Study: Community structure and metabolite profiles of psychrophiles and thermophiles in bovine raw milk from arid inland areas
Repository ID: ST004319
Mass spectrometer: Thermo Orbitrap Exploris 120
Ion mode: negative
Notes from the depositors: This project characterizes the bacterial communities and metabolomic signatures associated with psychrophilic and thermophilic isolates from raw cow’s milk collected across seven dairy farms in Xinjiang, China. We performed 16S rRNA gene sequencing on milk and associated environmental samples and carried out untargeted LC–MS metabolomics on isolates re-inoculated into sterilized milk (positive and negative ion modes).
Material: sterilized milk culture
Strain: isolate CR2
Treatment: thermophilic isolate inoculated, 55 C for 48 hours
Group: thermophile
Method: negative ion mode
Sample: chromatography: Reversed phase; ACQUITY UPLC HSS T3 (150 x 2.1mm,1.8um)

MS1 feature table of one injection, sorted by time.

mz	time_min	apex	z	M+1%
111.0203	1.13	2.9e5	1	5
135.0316	1.13	5.4e4	-	-
255.0627	1.13	4.6e4	-	-
355.0679	1.13	2.8e4	-	-
249.9680	1.13	2.3e4	-	-
184.0619	1.13	2.0e4	-	-
306.0587	1.13	2.7e5	1	12
273.0736	1.13	2.6e5	1	11
282.0850	1.13	2.5e5	1	10
266.0901	1.13	2.5e5	1	9
263.0447	1.13	2.0e5	1	9
130.0877	1.13	1.8e5	1	7
170.0244	1.13	1.3e5	-	-
191.9799	1.13	1.3e5	-	-
145.0510	1.13	1.2e5	1	9
257.0785	1.13	1.0e5	1	10
401.1209	1.13	9.0e4	1	25
360.9988	1.13	9.0e4	1	22
253.0935	1.13	8.8e4	-	-
297.1198	1.13	7.5e4	1	12
150.0425	1.13	7.1e4	-	-
131.0717	1.13	6.4e4	-	-
158.0827	1.13	6.2e4	-	-
186.1140	1.13	6.0e4	-	-
181.0509	1.13	5.0e4	-	-
309.0502	1.13	5.0e4	-	-
218.1039	1.13	4.9e4	-	-
167.9799	1.13	4.8e4	-	-
161.0823	1.13	4.8e4	-	-
179.0353	1.13	4.8e4	-	-
201.1137	1.13	4.6e4	-	-
186.0776	1.13	4.4e4	-	-
180.0670	1.13	4.4e4	-	-
172.0214	1.13	4.1e4	-	-
431.1316	1.13	4.0e4	-	-
200.0568	1.13	4.0e4	-	-
185.0823	1.13	3.9e4	-	-
447.1268	1.13	3.9e4	-	-
163.0405	1.13	3.9e4	-	-
290.0633	1.13	3.7e4	-	-
241.0470	1.13	3.6e4	-	-
267.0740	1.13	3.4e4	-	-
350.0725	1.13	3.3e4	-	-
251.0791	1.13	3.3e4	-	-
190.0551	1.13	3.3e4	-	-
241.1087	1.13	2.9e4	-	-
195.0667	1.13	2.9e4	-	-
307.0135	1.13	2.7e4	-	-
219.0515	1.13	2.7e4	-	-
151.0404	1.13	2.6e4	-	-
229.1198	1.13	2.6e4	-	-
303.0841	1.13	2.5e4	-	-
144.0670	1.13	2.5e4	-	-
201.0773	1.13	2.4e4	-	-
311.0495	1.13	2.4e4	-	-
302.0668	1.13	2.4e4	-	-
183.0302	1.13	2.4e4	-	-
379.0380	1.13	2.3e4	-	-
287.1508	1.13	2.3e4	-	-
169.0623	1.13	2.3e4	-	-
193.0509	1.13	2.3e4	-	-
435.2370	1.13	2.2e4	-	-
232.0834	1.13	2.2e4	-	-
374.1577	1.13	2.1e4	-	-
336.0694	1.13	2.0e4	-	-
213.0773	1.13	2.0e4	-	-
213.1138	1.13	2.0e4	-	-
389.1210	1.13	2.0e4	-	-
234.9731	1.13	2.0e4	-	-
197.0825	1.13	2.0e4	-	-
164.0357	1.13	2.0e4	-	-
253.1087	1.13	1.9e4	-	-
203.0930	1.13	1.9e4	-	-
194.0463	1.13	1.8e4	-	-
429.1627	1.13	1.8e4	-	-
317.0916	1.13	1.8e4	-	-
269.1402	1.13	1.7e4	-	-
233.9730	1.14	2.1e5	-	-
187.0616	1.14	1.7e5	1	8
225.1138	1.14	1.5e5	1	16
125.0360	1.14	1.3e5	-	-
312.0958	1.14	9.8e4	1	14
197.0431	1.14	8.3e4	-	-
127.0153	1.14	8.3e4	-	-
308.1008	1.14	7.1e4	-	-
121.0298	1.14	7.1e4	-	-
252.0633	1.14	6.9e4	-	-
135.0447	1.14	5.9e4	-	-
300.1824	1.14	5.6e4	1	17
342.9880	1.14	4.4e4	1	19
293.0554	1.14	4.0e4	-	-
198.0049	1.14	3.9e4	-	-
293.1250	1.14	3.9e4	-	-
245.1036	1.14	3.3e4	-	-
142.0513	1.14	3.3e4	-	-
334.0780	1.14	3.1e4	-	-
147.0667	1.14	3.0e4	-	-
159.0666	1.14	3.0e4	-	-
215.0930	1.14	2.9e4	-	-
189.1137	1.14	2.8e4	-	-
217.1086	1.14	2.5e4	-	-
229.1088	1.14	2.1e4	-	-
295.1042	1.14	2.0e4	-	-
327.1096	1.14	2.0e4	-	-
205.0358	1.14	1.8e4	-	-
183.0667	1.14	1.8e4	-	-
418.0600	1.14	1.8e4	-	-
111.0204	1.14	2.6e5	-	-
187.0980	1.14	6.6e4	1	13
172.0984	1.14	5.7e4	-	-
171.0667	1.14	2.7e4	-	-
168.0671	1.14	2.6e4	-	-
166.0513	1.14	2.6e4	-	-
199.0980	1.14	2.5e4	-	-
269.1037	1.14	2.2e4	-	-
175.0979	1.14	1.8e4	-	-
247.1193	1.14	1.8e4	-	-
215.1405	1.14	1.8e4	-	-
101.0247	1.15	1.1e5	-	-
341.0677	1.15	2.3e4	-	-
450.0833	1.15	1.9e4	-	-
415.1365	1.16	2.3e5	1	21
206.0133	1.16	1.9e5	1	7
425.1980	1.16	1.8e4	-	-
182.0463	1.16	2.2e5	1	10
304.0794	1.16	1.6e5	1	12
359.0194	1.16	7.5e4	1	18
341.0086	1.16	3.5e4	1	28
448.1042	1.16	3.3e4	-	-
159.9713	1.16	2.1e4	-	-
296.1006	1.17	3.3e4	-	-
337.0162	1.17	2.3e4	-	-
225.0175	1.18	1.7e5	1	7
112.9860	1.19	2.7e5	-	-
214.9886	1.19	2.5e4	-	-
199.0074	1.20	2.0e4	-	-
164.0721	1.20	1.5e5	1	11
362.9416	1.20	3.1e4	-	-
124.0407	1.21	3.6e4	-	-
232.0596	1.21	3.2e4	-	-
194.9174	1.21	2.2e4	-	-
112.9861	1.21	2.2e5	-	-
282.0757	1.21	9.2e4	1	13
255.0663	1.21	2.8e4	-	-
178.0514	1.22	3.8e4	-	-
421.0456	1.22	3.6e4	1	20
172.9584	1.22	2.5e5	-	-
172.0984	1.22	6.9e4	1	8
122.0251	1.22	4.4e4	-	-
102.9572	1.23	1.8e4	-	-
149.0248	1.24	3.2e4	-	-
310.9318	1.24	2.2e4	-	-
200.9867	1.24	2.0e4	-	-
226.9665	1.25	4.0e4	1	17
378.9185	1.25	2.2e4	-	-
122.0251	1.25	3.8e4	-	-
294.9541	1.25	2.7e4	1	23
241.0335	1.26	2.8e4	-	-
242.9441	1.26	3.2e4	-	-
112.9861	1.27	2.2e5	-	-
111.0203	1.27	6.1e4	-	-
209.0824	1.27	1.7e4	-	-
194.9169	1.28	2.9e4	-	-
101.0247	1.30	9.0e4	-	-
300.9998	1.30	2.4e4	-	-
488.1421	1.31	5.4e4	1	26
194.9177	1.31	2.4e4	-	-
259.1556	1.31	2.2e4	-	-
101.0247	1.32	9.3e4	-	-
218.9638	1.33	6.3e4	-	-
101.0247	1.34	9.2e4	-	-
194.8971	1.34	2.1e4	-	-
173.9578	1.36	2.9e4	-	-
468.1735	1.36	2.6e4	1	26
165.0562	1.36	2.2e4	-	-
112.9860	1.37	1.9e5	-	-
101.0247	1.37	9.4e4	-	-
421.0455	1.37	7.5e4	1	19
216.9816	1.40	2.1e4	-	-
112.9862	1.40	1.3e5	-	-
130.0877	1.41	5.5e4	-	-
313.9317	1.44	2.0e4	-	-
368.8718	1.44	1.9e4	-	-
101.0247	1.45	8.7e4	-	-
194.9178	1.45	2.8e4	-	-
351.8598	1.46	1.9e4	-	-
101.0247	1.47	9.5e4	-	-
117.9290	1.48	1.4e5	-	-
114.9344	1.48	6.4e4	-	-
196.9104	1.49	6.3e4	-	-
239.0680	1.49	2.0e4	-	-
101.0248	1.50	8.6e4	-	-
449.1101	1.50	1.9e4	-	-
166.0231	1.51	2.9e4	-	-
181.0509	1.52	1.7e4	-	-
350.8611	1.53	7.9e4	-	-
255.1244	1.54	4.2e4	1	17
101.0247	1.55	1.0e5	-	-
359.9906	1.58	2.0e4	-	-
357.9898	1.59	1.8e4	-	-
112.9859	1.60	1.0e5	-	-
337.7972	1.60	2.1e4	-	-
203.0829	1.61	2.2e4	-	-
356.9245	1.61	2.1e4	-	-
111.0203	1.62	6.3e4	-	-
101.0247	1.62	9.0e4	-	-
206.0826	1.62	2.7e4	-	-
193.0510	1.62	1.8e4	-	-
112.9859	1.63	1.0e5	-	-
383.0090	1.64	1.9e4	1	21
270.8894	1.69	3.3e4	-	-
196.9039	1.69	2.2e5	-	-
101.0247	1.70	9.4e4	-	-
300.9664	1.70	2.2e4	-	-
274.8813	1.71	5.6e4	-	-
318.8488	1.71	2.8e4	-	-
209.9346	1.71	1.9e4	-	-
240.8713	1.71	1.6e5	-	-
234.8727	1.71	9.7e4	-	-
290.8945	1.71	2.2e4	-	-
273.8918	1.72	1.4e5	-	-
111.0203	1.72	6.6e4	-	-
154.9478	1.72	4.9e4	-	-
115.0404	1.72	2.2e4	-	-
316.8481	1.72	1.9e4	-	-
371.9985	1.72	8.7e4	-	-
122.0251	1.72	4.5e4	1	9
266.0207	1.72	4.0e4	-	-
176.8952	1.72	2.8e4	-	-
441.9718	1.72	2.0e4	1	30
208.9350	1.73	1.7e5	-	-
347.0112	1.73	1.6e5	1	15
236.8709	1.73	6.1e4	-	-
286.9126	1.73	4.1e4	-	-
297.9587	1.73	4.0e4	-	-
235.9540	1.73	3.3e4	-	-
424.9889	1.73	2.5e4	-	-
173.0559	1.73	2.4e4	-	-
395.9784	1.73	2.3e4	-	-
256.0945	1.73	2.1e4	-	-
155.0103	1.73	2.1e4	-	-
498.9987	1.73	2.0e4	1	49
100.9339	1.73	1.0e5	-	-
210.9321	1.73	7.1e4	-	-
232.9252	1.73	3.9e4	-	-
373.9951	1.73	3.5e4	-	-
253.9687	1.73	2.9e4	1	22
162.0563	1.73	2.1e4	-	-
465.0486	1.73	1.9e4	1	38
299.9558	1.73	1.7e4	-	-
312.0138	1.74	7.4e4	1	23
380.0012	1.74	4.1e4	1	22
255.8810	1.74	4.0e4	-	-
181.0066	1.74	4.0e4	-	-
173.0358	1.74	1.8e4	-	-
165.0197	1.74	2.8e5	-	-
327.9913	1.74	3.9e4	-	-
345.9638	1.74	2.4e4	-	-
288.9096	1.74	2.4e4	-	-
347.9600	1.74	1.8e4	-	-
237.8717	1.75	1.0e5	-	-
130.0877	1.75	5.6e4	-	-
192.9119	1.75	2.2e5	-	-
273.8836	1.75	1.1e5	-	-
242.8736	1.75	6.3e4	-	-
274.8912	1.75	3.6e4	-	-
194.9178	1.77	3.0e4	-	-
198.9546	1.77	2.9e4	-	-
239.8719	1.78	6.2e4	-	-
238.8706	1.79	1.1e5	-	-
315.8492	1.79	2.1e4	-	-
101.0247	1.80	9.2e4	-	-
294.8318	1.81	1.9e4	-	-
194.9164	1.81	3.8e4	-	-
196.0112	1.82	3.8e4	-	-
194.8971	1.82	2.9e4	-	-
111.0203	1.83	6.0e4	-	-
340.7965	1.86	2.8e4	-	-
101.0247	1.88	8.7e4	-	-
396.9143	1.88	1.8e4	-	-
194.9176	1.90	2.8e4	-	-
101.0247	1.90	8.5e4	-	-
101.0247	1.93	7.9e4	-	-
122.0251	1.97	4.1e4	1	9
130.0877	1.98	5.6e4	-	-
296.0914	2.00	8.3e4	1	13
360.0399	2.00	2.0e4	1	24
111.0203	2.00	5.1e4	-	-
111.0203	2.02	5.3e4	-	-
194.8971	2.03	2.2e4	-	-
158.9789	2.05	2.5e5	-	-
272.9596	2.07	4.2e4	-	-
338.7957	2.11	2.2e4	-	-
194.9173	2.12	2.5e4	-	-
111.0203	2.13	5.6e4	-	-
130.0876	2.16	5.3e4	-	-
130.9840	2.16	3.7e4	-	-
101.0247	2.17	8.7e4	-	-
160.9765	2.21	4.0e4	-	-
194.8971	2.24	1.8e4	-	-
288.9372	2.24	9.2e4	-	-
257.0132	2.24	2.4e4	-	-
159.9794	2.25	3.2e4	-	-
194.9171	2.26	2.5e4	-	-
402.9173	2.27	2.5e4	-	-
101.0247	2.28	8.0e4	-	-
101.0247	2.30	8.1e4	-	-
130.0877	2.30	5.0e4	-	-
237.1138	2.33	4.2e4	1	19
194.9173	2.35	2.3e4	-	-
194.9172	2.39	2.0e4	-	-
195.9140	2.39	1.7e4	-	-
130.0877	2.40	5.0e4	1	9
101.0247	2.41	7.9e4	-	-
231.9241	2.41	2.2e4	-	-
112.9860	2.46	6.8e4	-	-
101.0247	2.46	7.8e4	-	-
111.0203	2.47	5.1e4	-	-
194.9168	2.48	2.3e4	-	-
122.0251	2.49	3.9e4	-	-
356.9245	2.49	2.2e4	-	-
130.0877	2.55	5.0e4	-	-
101.0247	2.56	8.1e4	-	-
194.8945	2.56	2.1e4	-	-
130.0877	2.60	5.2e4	-	-
194.9170	2.60	2.1e4	-	-
194.9175	2.60	2.2e4	-	-
195.9142	2.64	1.8e4	-	-
129.0561	2.65	1.0e5	-	-
101.0248	2.66	8.0e4	-	-
194.8972	2.66	2.2e4	-	-
112.9859	2.69	6.4e4	-	-
102.9339	2.69	2.1e4	-	-
351.8703	2.70	2.1e4	-	-
101.0247	2.71	8.0e4	-	-
112.9866	2.73	5.0e4	-	-
117.9290	2.75	9.3e4	-	-
102.9339	2.76	2.0e4	-	-
112.9860	2.78	6.4e4	-	-
130.0877	2.79	5.0e4	-	-
117.9290	2.81	8.6e4	-	-
101.0248	2.81	7.9e4	-	-
112.9865	2.81	5.5e4	-	-
122.0251	2.82	4.0e4	1	7
194.9168	2.83	2.1e4	-	-
130.0877	2.87	5.1e4	-	-
194.9173	2.87	2.1e4	-	-
101.0248	2.88	8.2e4	-	-
194.0465	2.88	3.7e4	1	11
194.8972	2.90	1.9e4	-	-
130.0877	2.93	4.8e4	-	-
143.9160	2.95	1.5e5	-	-
112.9860	2.96	6.2e4	-	-
111.0203	2.97	5.2e4	-	-
130.0877	2.99	4.7e4	-	-
175.9599	2.99	1.9e4	-	-
111.0204	3.00	4.9e4	-	-
101.0247	3.04	7.5e4	-	-
130.9840	3.04	3.0e4	-	-
117.9290	3.08	7.5e4	-	-
418.8952	3.09	2.8e4	-	-
124.0408	3.09	2.9e4	-	-
117.9290	3.12	6.9e4	-	-
146.9616	3.12	5.1e4	-	-
111.0204	3.12	4.8e4	-	-
102.9339	3.12	2.4e4	-	-
304.9148	3.17	5.9e4	-	-
130.0877	3.17	4.9e4	-	-
153.0198	3.18	1.8e5	-	-
101.0248	3.18	7.9e4	-	-
101.0248	3.22	8.0e4	-	-
117.9290	3.26	7.2e4	-	-
182.0463	3.26	1.1e5	-	-
111.0203	3.27	4.6e4	-	-
300.9999	3.28	2.8e4	-	-
117.9290	3.28	7.2e4	-	-
111.0204	3.32	5.1e4	-	-
112.9865	3.35	5.2e4	-	-
213.9644	3.35	4.7e4	-	-
322.8877	3.35	3.5e4	-	-
436.8681	3.35	1.9e4	-	-
117.9290	3.36	8.1e4	-	-
101.0248	3.36	7.8e4	-	-
130.0877	3.38	4.8e4	-	-
143.9160	3.40	1.6e5	-	-
130.0877	3.47	5.2e4	-	-
111.0204	3.47	4.9e4	-	-
117.9290	3.49	8.2e4	-	-
329.1154	3.49	2.0e4	1	25
192.9293	3.50	3.9e4	-	-
339.1092	3.51	4.7e4	1	21
149.9373	3.51	1.7e4	-	-
117.9290	3.55	8.2e4	-	-
111.0204	3.55	4.7e4	-	-
146.9238	3.55	3.9e4	-	-
227.1295	3.55	3.6e4	1	20
483.2098	3.57	2.4e4	1	21
195.0667	3.57	2.0e4	-	-
323.8853	3.58	1.7e4	-	-
356.0994	3.59	8.9e4	1	18
